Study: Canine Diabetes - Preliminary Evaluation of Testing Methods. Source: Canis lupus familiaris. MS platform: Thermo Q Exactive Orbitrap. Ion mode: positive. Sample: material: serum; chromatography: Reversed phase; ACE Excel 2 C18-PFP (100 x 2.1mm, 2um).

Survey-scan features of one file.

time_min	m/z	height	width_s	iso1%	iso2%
0.72	131.047	1.8e5	2	-	-
0.72	94.005	1.7e5	2	-	-
0.73	109.028	7.6e5	2	-	-
0.73	265.069	5.3e5	2	-	-
0.73	187.030	5.3e5	2	-	-
0.73	96.067	4.4e5	2	-	-
0.73	342.138	3.7e5	2	-	-
0.73	109.076	3.2e5	2	-	-
0.73	126.102	3.1e5	4	-	-
0.73	129.091	3.0e5	48	-	-
0.73	349.121	3.0e5	2	-	-
0.73	343.122	1.8e5	2	-	-
0.73	81.034	1.5e5	2	-	-
0.73	91.052	8.1e4	3	-	-
0.74	390.104	6.2e5	2	-	-
0.74	174.019	6.2e5	2	-	-
0.74	224.113	5.2e5	3	-	-
0.74	141.066	3.3e5	3	-	-
0.74	290.075	2.3e5	2	-	-
0.74	337.171	1.6e5	2	-	-
0.74	445.085	1.5e5	2	-	-
0.74	86.060	1.5e5	7	-	-
0.74	105.055	1.2e5	3	-	-
0.74	263.072	1.1e5	2	-	-
0.75	83.021	7.9e5	2	-	-
0.75	252.107	6.3e5	3	8	-
0.75	296.065	4.6e5	2	-	-
0.75	274.089	4.2e5	1	-	-
0.75	263.085	3.6e5	2	-	-
0.75	332.144	3.3e5	2	-	-
0.75	234.097	2.4e5	3	-	-
0.75	244.078	2.2e5	4	-	-
0.75	196.063	2.0e5	4	-	-
0.76	218.149	8.8e5	2	-	-
0.76	205.154	5.8e5	2	-	-
0.76	225.101	3.7e5	2	-	-
0.76	170.025	2.3e5	2	-	-
0.76	102.066	2.1e5	3	-	-
0.76	238.118	2.1e5	2	-	-
0.76	325.054	1.5e5	2	-	-
